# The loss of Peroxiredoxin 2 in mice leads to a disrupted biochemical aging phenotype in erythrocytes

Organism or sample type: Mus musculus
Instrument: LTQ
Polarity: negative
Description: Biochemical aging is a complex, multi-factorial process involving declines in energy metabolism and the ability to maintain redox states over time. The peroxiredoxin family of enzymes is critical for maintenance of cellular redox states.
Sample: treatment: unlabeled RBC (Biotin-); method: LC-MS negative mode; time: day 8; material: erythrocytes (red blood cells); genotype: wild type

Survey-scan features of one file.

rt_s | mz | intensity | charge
258 | 326.8 | 2.3e3 | -
258 | 480.7 | 1.9e3 | -
258 | 386.0 | 1.6e3 | -
258 | 462.5 | 2.6e3 | -
258 | 501.5 | 1.8e3 | -
258 | 472.6 | 1.6e3 | -
258 | 722.6 | 1.5e3 | -
259 | 418.4 | 3.8e3 | -
259 | 524.2 | 2.9e3 | -
259 | 370.6 | 2.5e3 | -
259 | 476.4 | 2.0e3 | -
259 | 263.2 | 2.0e3 | -
259 | 454.2 | 1.9e3 | -
259 | 496.4 | 1.9e3 | -
259 | 538.5 | 1.8e3 | -
259 | 458.3 | 1.4e3 | -
259 | 433.4 | 1.4e3 | -
259 | 474.5 | 1.3e3 | -
259 | 195.1 | 6.0e3 | -
259 | 416.2 | 5.9e3 | -
259 | 272.4 | 2.4e3 | -
259 | 443.4 | 1.8e3 | -
259 | 348.7 | 1.3e3 | -
260 | 378.3 | 2.2e3 | -
260 | 384.8 | 2.0e3 | -
260 | 641.3 | 2.0e3 | 1
260 | 670.9 | 1.7e3 | -
260 | 387.6 | 1.4e3 | -
260 | 349.3 | 1.4e3 | -
260 | 258.5 | 1.4e3 | -
260 | 482.0 | 1.3e3 | -
260 | 345.0 | 3.5e3 | -
260 | 417.2 | 2.8e3 | -
260 | 392.5 | 2.0e3 | -
260 | 414.2 | 2.0e3 | -
260 | 441.6 | 1.8e3 | -
260 | 475.0 | 1.4e3 | -
261 | 400.4 | 2.5e3 | -
261 | 371.9 | 2.0e3 | -
261 | 501.0 | 1.8e3 | -
261 | 432.6 | 1.8e3 | -
261 | 662.6 | 1.8e3 | -
261 | 670.0 | 1.4e3 | -
261 | 493.6 | 1.4e3 | -
261 | 261.2 | 7.7e3 | -
261 | 547.9 | 2.7e3 | -
261 | 807.2 | 1.9e3 | -
261 | 671.4 | 1.8e3 | -
261 | 584.3 | 1.4e3 | -
262 | 618.2 | 4.3e3 | 1
262 | 639.5 | 3.1e3 | 1
262 | 662.0 | 1.5e3 | -
262 | 625.1 | 1.4e3 | -
262 | 534.2 | 1.2e4 | 1
262 | 617.5 | 4.7e3 | -
262 | 248.1 | 3.1e3 | -
262 | 327.1 | 2.2e3 | -
262 | 324.2 | 1.5e3 | -
262 | 266.1 | 1.5e3 | -
262 | 557.8 | 1.4e3 | -
262 | 142.2 | 2.5e3 | -
262 | 396.4 | 2.0e3 | -
262 | 634.1 | 1.4e3 | -
263 | 312.5 | 4.5e3 | -
263 | 373.0 | 3.0e3 | -
263 | 586.7 | 1.9e3 | -
263 | 308.4 | 1.9e3 | -
263 | 274.2 | 1.8e3 | -
263 | 727.0 | 1.5e3 | -
263 | 265.1 | 2.4e3 | -
263 | 394.9 | 1.4e3 | -
263 | 564.4 | 1.3e3 | -
263 | 608.7 | 1.3e3 | -
264 | 374.8 | 6.8e3 | 1
264 | 220.2 | 2.3e3 | -
264 | 324.6 | 2.0e3 | -
264 | 370.9 | 2.0e3 | -
264 | 451.6 | 1.6e3 | -
264 | 490.5 | 1.5e3 | -
264 | 446.5 | 1.5e3 | -
264 | 650.1 | 1.4e3 | -
264 | 312.9 | 7.2e3 | -
264 | 329.3 | 3.0e3 | -
264 | 373.7 | 2.6e3 | -
264 | 250.2 | 2.5e3 | -
264 | 399.2 | 2.4e3 | -
264 | 456.6 | 1.9e3 | -
264 | 392.9 | 1.7e3 | -
264 | 428.8 | 1.7e3 | -
264 | 674.3 | 1.6e3 | -
264 | 640.1 | 1.5e3 | -
265 | 372.5 | 3.4e3 | -
265 | 156.2 | 2.9e3 | -
265 | 314.6 | 2.9e3 | -
265 | 646.9 | 2.4e3 | -
265 | 524.6 | 2.3e3 | -
265 | 309.0 | 2.1e3 | -
265 | 482.9 | 2.1e3 | -
265 | 586.2 | 1.9e3 | -
265 | 378.0 | 1.8e3 | -
265 | 546.4 | 1.8e3 | -
265 | 402.6 | 1.8e3 | -
265 | 431.1 | 1.7e3 | -
265 | 566.2 | 1.6e3 | -
265 | 412.9 | 1.5e3 | -
265 | 458.8 | 1.5e3 | -
265 | 344.5 | 1.5e3 | -
265 | 404.9 | 1.4e3 | -
265 | 562.9 | 1.4e3 | -
265 | 330.2 | 2.1e3 | -
265 | 378.8 | 2.0e3 | -
265 | 482.3 | 1.8e3 | -
265 | 471.8 | 1.7e3 | -
265 | 424.9 | 1.7e3 | -
265 | 518.3 | 1.6e3 | -
265 | 420.4 | 1.5e3 | -
266 | 206.2 | 6.6e3 | -
266 | 328.7 | 3.7e3 | -
266 | 472.2 | 1.9e3 | -
266 | 427.5 | 1.6e3 | -
266 | 323.3 | 1.5e3 | -
266 | 385.9 | 1.5e3 | -
266 | 415.2 | 1.5e3 | -
266 | 346.2 | 1.4e3 | -
266 | 439.8 | 1.9e3 | -
266 | 407.5 | 1.8e3 | -
266 | 429.5 | 1.7e3 | -
266 | 355.0 | 1.5e3 | -
266 | 381.9 | 1.5e3 | -
266 | 607.7 | 1.4e3 | -
266 | 360.5 | 1.3e3 | -
266 | 704.6 | 1.3e3 | -
267 | 252.1 | 2.3e3 | -
267 | 395.9 | 1.7e3 | -
267 | 605.2 | 1.4e3 | -
267 | 442.8 | 1.3e3 | -
267 | 257.3 | 7.2e3 | -
267 | 537.1 | 1.9e3 | -
267 | 353.1 | 1.5e3 | -
267 | 239.1 | 9.8e3 | 1
267 | 331.9 | 6.4e3 | -
267 | 431.9 | 6.3e3 | 1
267 | 285.8 | 4.2e3 | -
267 | 537.8 | 3.5e3 | -
267 | 262.3 | 3.4e3 | -
267 | 515.5 | 3.0e3 | -
267 | 621.7 | 2.2e3 | -
268 | 347.3 | 1.3e4 | -
268 | 238.4 | 3.1e3 | -
268 | 447.4 | 1.6e3 | -
269 | 250.2 | 3.4e3 | -
269 | 504.7 | 1.7e3 | -
269 | 307.1 | 1.4e3 | -
269 | 805.9 | 1.3e3 | -
269 | 286.8 | 2.7e3 | -
269 | 528.1 | 2.2e3 | -
269 | 442.4 | 1.8e3 | -
269 | 398.1 | 1.5e3 | -
269 | 430.5 | 1.4e3 | -
270 | 345.1 | 2.7e3 | -
270 | 362.3 | 2.4e3 | -
270 | 409.1 | 2.3e3 | -
270 | 331.1 | 2.1e3 | -
270 | 309.2 | 1.9e3 | -
270 | 501.6 | 1.9e3 | -
270 | 388.1 | 1.7e3 | -
270 | 476.8 | 1.7e3 | -
270 | 357.3 | 1.5e3 | -
270 | 372.8 | 4.0e3 | -
270 | 350.6 | 2.9e3 | -
270 | 370.7 | 2.4e3 | -
270 | 340.6 | 2.1e3 | -
270 | 302.5 | 1.9e3 | -
270 | 657.5 | 1.8e3 | -
270 | 323.2 | 1.8e3 | -
270 | 478.2 | 1.7e3 | -
270 | 524.8 | 1.6e3 | -
270 | 360.6 | 1.4e3 | -
271 | 313.2 | 3.9e3 | -
271 | 308.4 | 2.2e3 | -
271 | 392.5 | 2.1e3 | -
271 | 568.3 | 2.0e3 | -
271 | 494.7 | 1.9e3 | -
271 | 446.7 | 1.8e3 | -
271 | 479.5 | 1.7e3 | -
271 | 602.4 | 1.6e3 | -
271 | 426.7 | 1.5e3 | -
271 | 507.1 | 1.4e3 | -
271 | 385.4 | 1.4e3 | -
271 | 293.2 | 5.7e3 | -
271 | 294.2 | 1.9e3 | -
272 | 523.7 | 2.3e3 | -
272 | 327.4 | 2.2e3 | -
272 | 368.6 | 2.1e3 | -
272 | 292.4 | 2.0e3 | -
272 | 475.3 | 1.9e3 | -
272 | 404.5 | 1.8e3 | -
272 | 670.2 | 1.7e3 | -
272 | 461.4 | 1.7e3 | -
272 | 599.6 | 1.4e3 | -
272 | 457.2 | 1.2e4 | 1
272 | 259.1 | 2.8e3 | -
272 | 273.1 | 2.0e3 | -
272 | 403.2 | 1.8e3 | -
272 | 287.3 | 1.7e3 | -
272 | 703.4 | 1.6e3 | -
272 | 518.3 | 1.5e3 | -
272 | 335.6 | 1.4e3 | -
272 | 578.1 | 4.5e3 | 1
272 | 439.9 | 2.7e3 | -
272 | 417.7 | 2.6e3 | -
272 | 332.8 | 2.3e3 | -
272 | 343.2 | 1.6e3 | -
272 | 564.5 | 1.5e3 | -
273 | 311.3 | 1.0e4 | -
273 | 546.2 | 2.3e3 | -
273 | 671.3 | 2.3e3 | -
273 | 310.6 | 2.2e3 | -
273 | 442.8 | 2.0e3 | -
273 | 577.3 | 2.0e3 | -
273 | 678.3 | 1.9e3 | -
273 | 441.2 | 1.9e3 | -
273 | 381.5 | 1.7e3 | -
273 | 399.6 | 1.6e3 | -
273 | 481.9 | 1.6e3 | -
273 | 532.8 | 1.4e3 | 1
273 | 627.8 | 1.4e3 | -
273 | 379.8 | 1.3e3 | -
273 | 664.2 | 1.3e3 | -
273 | 174.2 | 1.1e4 | -
273 | 456.6 | 3.8e3 | -
273 | 272.8 | 3.5e3 | -
273 | 407.4 | 2.5e3 | -
273 | 418.8 | 2.5e3 | -
273 | 378.7 | 2.3e3 | -
273 | 340.9 | 2.2e3 | -
273 | 528.3 | 2.1e3 | -
273 | 424.6 | 1.9e3 | -
273 | 394.0 | 1.6e3 | -
273 | 573.9 | 1.6e3 | -
273 | 397.6 | 1.5e3 | -
273 | 342.3 | 1.5e3 | -
273 | 688.4 | 1.4e3 | -
273 | 385.9 | 1.3e3 | -
274 | 224.3 | 2.2e3 | -
274 | 416.7 | 2.0e3 | -
274 | 514.5 | 2.0e3 | -
274 | 474.7 | 1.9e3 | -
274 | 413.8 | 1.7e3 | -
274 | 414.7 | 1.7e3 | -
274 | 274.1 | 1.6e3 | -
274 | 375.6 | 1.5e3 | -
274 | 439.0 | 1.4e3 | -
274 | 429.9 | 1.4e3 | -
274 | 592.4 | 1.4e3 | -
274 | 286.6 | 3.9e3 | -
274 | 704.8 | 2.3e3 | 1
274 | 303.1 | 2.1e3 | -
274 | 325.2 | 2.0e3 | -
274 | 453.6 | 1.8e3 | -
274 | 332.4 | 1.7e3 | -
274 | 462.7 | 1.7e3 | -
274 | 484.8 | 1.5e3 | -
274 | 480.9 | 1.4e3 | -
274 | 459.3 | 1.4e3 | -
275 | 367.5 | 2.5e3 | -
275 | 476.3 | 2.2e3 | -
275 | 357.7 | 1.6e3 | -
275 | 615.9 | 1.5e3 | -
275 | 406.7 | 1.5e3 | -
275 | 500.3 | 1.3e3 | -
275 | 632.1 | 3.2e3 | -
275 | 479.1 | 2.2e3 | -
275 | 477.6 | 1.9e3 | -
275 | 435.2 | 1.7e3 | -
275 | 359.0 | 1.5e3 | -
275 | 337.2 | 1.4e3 | -
276 | 240.2 | 2.4e3 | -
276 | 331.6 | 2.3e3 | -
276 | 140.2 | 2.2e3 | -
276 | 490.8 | 2.0e3 | -
276 | 407.9 | 2.0e3 | -
276 | 434.6 | 1.9e3 | -
276 | 401.8 | 1.9e3 | -
276 | 606.0 | 1.8e3 | -
276 | 452.5 | 1.7e3 | -
276 | 450.3 | 1.7e3 | -
276 | 431.1 | 1.6e3 | -
276 | 471.6 | 1.6e3 | -
276 | 544.0 | 1.6e3 | -
276 | 412.5 | 1.5e3 | -
276 | 302.1 | 1.4e3 | -
276 | 242.4 | 5.7e3 | -
276 | 487.8 | 2.3e3 | -
276 | 673.2 | 2.2e3 | -
276 | 506.7 | 2.1e3 | -
276 | 454.6 | 2.1e3 | -
276 | 439.7 | 2.0e3 | -
276 | 488.9 | 1.8e3 | -
276 | 469.5 | 1.8e3 | -
276 | 460.9 | 1.8e3 | -
276 | 431.8 | 1.7e3 | -
276 | 398.2 | 1.6e3 | -
276 | 626.6 | 1.5e3 | -
276 | 410.1 | 1.4e3 | -
276 | 492.1 | 1.4e3 | -
276 | 262.1 | 4.2e3 | -
276 | 343.0 | 3.0e3 | -
276 | 196.1 | 2.8e3 | -
276 | 321.3 | 2.3e3 | -
276 | 585.9 | 1.9e3 | -
276 | 340.4 | 1.7e3 | -
276 | 600.9 | 1.4e3 | -
277 | 144.3 | 6.7e3 | -
277 | 373.0 | 3.1e3 | -
277 | 350.5 | 2.8e3 | -
277 | 428.7 | 1.8e3 | -
277 | 584.1 | 1.7e3 | -
277 | 332.3 | 1.6e3 | -
277 | 446.7 | 1.5e3 | -
277 | 322.4 | 1.3e3 | -
277 | 187.1 | 7.0e3 | -
277 | 258.4 | 2.8e3 | -
277 | 424.2 | 2.4e3 | -
277 | 324.7 | 2.0e3 | -
277 | 404.8 | 1.8e3 | -
277 | 520.4 | 1.8e3 | -
277 | 525.6 | 1.4e3 | -
277 | 385.7 | 1.4e3 | -
278 | 858.9 | 3.7e3 | 1
278 | 315.6 | 2.2e3 | -
278 | 324.2 | 1.9e3 | -
278 | 446.2 | 1.7e3 | -
278 | 651.8 | 1.6e3 | -
278 | 329.1 | 7.3e3 | -
278 | 331.0 | 5.2e3 | -
278 | 168.1 | 4.2e3 | -
278 | 492.7 | 3.0e3 | 1
278 | 298.5 | 2.5e3 | -
278 | 482.2 | 2.3e3 | -
278 | 646.0 | 2.2e3 | -
278 | 511.3 | 2.1e3 | -
278 | 503.6 | 1.9e3 | -
278 | 443.7 | 1.7e3 | -
278 | 483.8 | 1.6e3 | -
278 | 464.7 | 1.4e3 | -
278 | 546.9 | 1.4e3 | -
279 | 376.9 | 8.5e3 | -
279 | 673.3 | 2.1e3 | -
279 | 378.2 | 2.0e3 | -
279 | 510.5 | 1.8e3 | -
279 | 586.9 | 1.8e3 | -
279 | 658.1 | 1.8e3 | -
279 | 353.4 | 1.7e3 | -
279 | 399.1 | 1.7e3 | -
279 | 504.5 | 1.6e3 | -
279 | 453.0 | 1.4e3 | -
279 | 488.3 | 1.3e3 | -
279 | 265.3 | 4.0e3 | -
279 | 354.6 | 3.0e3 | -
279 | 387.0 | 2.7e3 | -
279 | 544.7 | 2.5e3 | -
279 | 517.1 | 2.4e3 | -
279 | 588.1 | 2.3e3 | -
279 | 338.6 | 2.3e3 | -
279 | 336.0 | 1.8e3 | -
279 | 682.7 | 1.7e3 | -
279 | 379.2 | 1.4e3 | -
280 | 266.4 | 7.8e3 | -
280 | 333.5 | 4.5e3 | -
280 | 300.4 | 2.8e3 | -
280 | 250.2 | 2.3e3 | -
280 | 619.5 | 2.1e3 | -
280 | 479.8 | 1.9e3 | -
280 | 308.2 | 1.8e3 | -
280 | 508.1 | 1.7e3 | -
280 | 579.3 | 1.7e3 | -
280 | 445.0 | 1.6e3 | -
280 | 483.1 | 1.5e3 | -
280 | 716.6 | 1.5e3 | -
280 | 500.4 | 1.5e3 | -
280 | 592.8 | 1.4e3 | -
280 | 648.9 | 1.4e3 | -
280 | 687.1 | 1.4e3 | -
280 | 533.9 | 1.4e3 | -
280 | 623.8 | 2.6e3 | -
280 | 310.3 | 2.2e3 | -
280 | 420.7 | 1.8e3 | -
280 | 397.2 | 1.7e3 | -
280 | 509.1 | 1.7e3 | -
280 | 505.8 | 1.6e3 | -
281 | 372.6 | 4.4e3 | -
281 | 434.7 | 2.1e3 | -
281 | 355.6 | 2.0e3 | -
281 | 402.0 | 1.9e3 | -
281 | 388.8 | 1.9e3 | -
281 | 497.2 | 1.8e3 | -
281 | 368.3 | 1.5e3 | -
281 | 585.3 | 1.4e3 | -
281 | 288.9 | 1.1e4 | 1
